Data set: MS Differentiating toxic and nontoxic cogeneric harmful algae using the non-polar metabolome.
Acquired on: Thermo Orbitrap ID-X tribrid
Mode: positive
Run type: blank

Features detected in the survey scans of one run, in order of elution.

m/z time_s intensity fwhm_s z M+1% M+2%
415.273 520 9.7e4 3 - - -
836.770 521 8.9e4 12 1 50 -
894.848 521 7.3e4 6 - - -
841.725 521 5.3e4 8 1 48 -
810.755 522 1.6e5 5 1 67 20
815.710 522 8.1e4 6 1 71 -
804.547 522 8.1e4 66 - - -
430.914 523 3.3e5 131 - - -
1956.573 523 9.6e4 4 1 183 -
498.901 524 1.9e5 38 - - -
294.939 524 1.3e5 49 - - -
393.291 526 1.0e5 20 - - -
205.086 529 1.5e5 59 - - -
430.243 530 5.4e4 31 - - -
972.895 531 9.5e4 4 1 62 27
480.841 531 5.2e4 28 - - -
907.773 531 1.6e5 5 1 59 20
838.838 531 6.1e4 36 - - -
750.793 531 6.1e4 15 - - -
902.817 532 2.7e5 6 1 73 20
876.802 532 2.6e5 7 1 57 -
881.757 532 1.4e5 5 - - -
946.880 532 8.9e4 6 1 65 30
986.911 532 6.4e4 6 1 71 -
850.786 533 2.3e5 6 1 67 9
960.895 533 7.3e4 4 1 63 -
855.741 533 1.2e5 4 1 75 21
882.760 533 9.1e4 5 1 24 -
934.880 533 7.2e4 4 1 55 -
824.770 534 4.3e5 5 1 57 15
894.848 534 1.6e5 5 1 59 30
920.864 534 7.3e4 6 1 81 -
829.726 534 2.0e5 5 1 57 20
908.864 534 1.1e5 6 1 81 32
173.449 534 6.3e4 10 - - -
924.859 534 6.0e4 4 - - -
677.649 537 5.6e4 6 - - -
250.178 538 5.3e4 32 - - -
216.923 539 1.9e5 6 - - -
624.847 540 9.7e4 66 - - -
634.876 540 8.3e4 50 - - -
839.789 540 5.7e4 12 - - -
556.860 540 1.3e5 66 - - -
415.273 543 9.3e4 22 - - -
488.872 544 1.7e5 105 1 10 -
447.904 544 6.1e4 11 - - -
294.939 545 1.0e5 26 - - -
384.207 546 5.1e4 31 - - -
216.923 546 1.5e5 3 - - -
158.964 546 1.1e5 28 - - -
838.786 547 9.2e4 5 - - -
422.882 547 6.5e4 66 - - -
691.418 548 5.9e4 59 - - -
1731.470 548 5.3e4 3 1 75 67
1731.971 549 4.9e4 4 - - -
415.273 551 9.1e4 21 - - -
770.851 551 5.7e4 15 - - -
478.844 553 7.1e4 70 - - -
410.856 555 7.7e4 16 - - -
216.923 556 1.9e5 22 - - -
904.833 556 1.4e5 5 1 54 30
393.291 556 1.2e5 20 - - -
909.788 556 6.2e4 4 1 58 -
738.734 557 5.5e4 6 1 51 -
878.817 557 1.4e5 6 1 71 29
173.448 557 6.0e4 15 - - -
948.895 557 5.5e4 5 1 68 -
883.773 557 4.9e4 5 1 71 -
857.757 558 1.9e5 4 1 68 19
922.880 558 1.8e5 4 1 68 25
936.895 558 1.7e5 4 1 54 21
441.298 558 8.3e4 73 1 33 -
952.890 558 6.4e4 4 1 68 22
1843.498 560 5.5e4 3 1 66 69
393.291 560 1.2e5 3 - - -
1843.997 560 5.1e4 3 - - -
427.378 563 7.2e4 42 - - -
706.684 563 6.3e4 5 - - -
514.483 563 6.2e4 21 1 34 -
1954.524 563 5.4e4 2 1 46 -
393.291 564 1.5e5 5 - - -
167.034 564 1.2e5 27 - - -
1992.033 564 6.1e4 3 - - -
866.817 565 1.8e5 6 1 52 18
680.480 565 1.5e5 54 - - -
705.680 565 1.0e5 6 - - -
752.749 565 5.3e4 5 1 65 -
850.786 566 7.2e4 4 - - -
876.802 566 6.6e4 4 - - -
488.450 566 6.4e4 30 - - -
892.833 566 5.8e4 8 1 62 -
822.755 566 5.8e4 3 1 66 -
848.770 566 5.6e4 15 - - -
366.373 566 7.1e4 41 - - -
537.535 566 6.8e4 22 - - -
638.656 567 1.3e5 50 - - -
565.567 567 7.7e4 21 - - -
653.675 567 5.5e4 21 - - -
434.311 567 5.2e4 48 - - -
393.291 567 1.7e5 4 - - -
666.687 567 1.4e5 24 - - -
766.581 567 9.9e4 25 - - -
752.565 567 9.1e4 18 - - -
515.442 567 8.1e4 86 - - -
681.484 567 7.9e4 21 - - -
778.590 567 4.9e4 10 - - -
472.436 568 4.6e5 159 - - -
520.436 568 1.6e5 144 - - -
624.640 568 1.5e5 20 1 56 -
485.468 568 1.8e5 151 - - -
534.452 568 1.8e5 154 - - -
415.211 568 1.5e5 201 - - -
447.347 568 9.3e4 41 - - -
388.342 569 1.1e5 55 - - -
639.659 569 6.5e4 13 - - -
441.441 569 6.5e4 7 - - -
991.946 569 5.2e4 7 - - -
239.149 569 5.0e4 14 - - -
906.849 570 2.0e5 5 1 63 20
652.672 570 1.5e5 22 - - -
667.691 570 6.6e4 30 - - -
950.911 570 4.4e5 3 1 56 22
964.927 570 3.6e5 4 1 63 22
885.788 570 2.0e5 4 1 61 16
420.319 570 5.4e4 24 - - -
540.535 570 5.3e4 18 1 35 -
976.927 571 5.2e4 5 - - -
801.720 571 1.1e5 18 - - -
296.258 571 9.6e4 48 - - -
528.499 571 5.0e4 13 - - -
361.222 572 1.7e5 143 - - -
932.864 572 8.4e4 9 1 59 -
173.448 572 7.3e4 8 - - -
352.357 572 5.1e4 17 - - -
228.196 572 1.4e5 128 - - -
473.265 573 1.2e5 16 1 28 -
663.454 573 1.1e5 42 - - -
548.467 573 1.1e5 150 - - -
805.769 573 5.5e4 3 1 35 -
699.596 573 1.4e5 17 - - -
894.848 574 2.4e5 5 1 57 24
786.701 574 2.0e5 24 1 51 -
225.209 575 2.2e5 63 - - -
800.716 575 2.0e5 23 - - -
920.864 575 9.0e4 6 1 66 -
380.280 575 1.7e5 23 - - -
150.027 575 1.2e5 88 - - -
227.206 575 8.4e4 34 - - -
700.599 575 5.3e4 19 - - -
261.149 576 7.4e4 33 - - -
946.880 576 5.4e4 7 1 65 -
354.337 576 5.1e4 29 - - -
239.225 576 1.4e5 86 1 16 -
211.194 576 1.3e5 46 - - -
397.379 576 7.3e4 45 1 40 -
378.249 576 5.0e4 22 - - -
494.411 577 3.0e5 72 - - -
280.264 577 5.8e4 27 - - -
244.191 577 5.3e4 28 - - -
529.458 577 6.3e4 9 - - -
350.342 577 5.6e4 43 - - -
1004.958 577 5.3e4 7 - - -
733.712 578 3.9e5 4 1 54 17
961.899 579 6.1e4 6 - - -
992.958 579 3.0e5 4 1 74 29
462.343 579 1.9e5 131 - - -
913.820 579 1.2e5 4 1 60 -
978.942 580 3.1e5 4 1 79 23
934.880 580 1.2e5 6 1 76 -
495.415 580 5.1e4 4 - - -
960.895 580 8.1e4 7 - - -
226.180 580 6.2e4 14 - - -
481.399 580 5.4e4 17 - - -
937.005 580 4.9e4 29 - - -
393.291 581 2.0e5 9 - - -
419.316 581 1.5e5 144 - - -
241.222 582 6.1e4 26 - - -
700.627 582 2.3e5 4 1 37 -
922.880 582 1.7e5 6 1 63 22
770.706 582 8.4e4 12 1 61 -
463.346 582 6.4e4 19 - - -
486.471 582 5.3e4 14 - - -
833.801 582 5.3e4 3 1 69 -
948.895 583 7.6e4 7 1 91 -
822.755 583 6.5e4 3 - - -
876.801 583 6.1e4 3 - - -
445.400 583 5.3e4 7 - - -
784.721 583 5.0e4 14 1 77 -
1006.974 584 7.5e4 9 - - -
290.269 584 5.6e4 34 - - -
206.089 585 5.5e4 25 - - -
428.337 585 5.2e4 22 - - -
450.319 585 6.0e4 4 1 39 -
167.034 586 1.2e5 118 - - -
209.081 586 1.2e5 80 - - -
173.449 587 6.3e4 4 - - -
310.310 587 5.6e4 14 - - -
962.911 587 9.2e4 4 1 64 -
1007.977 587 6.0e4 9 - - -
392.313 587 5.3e4 23 - - -
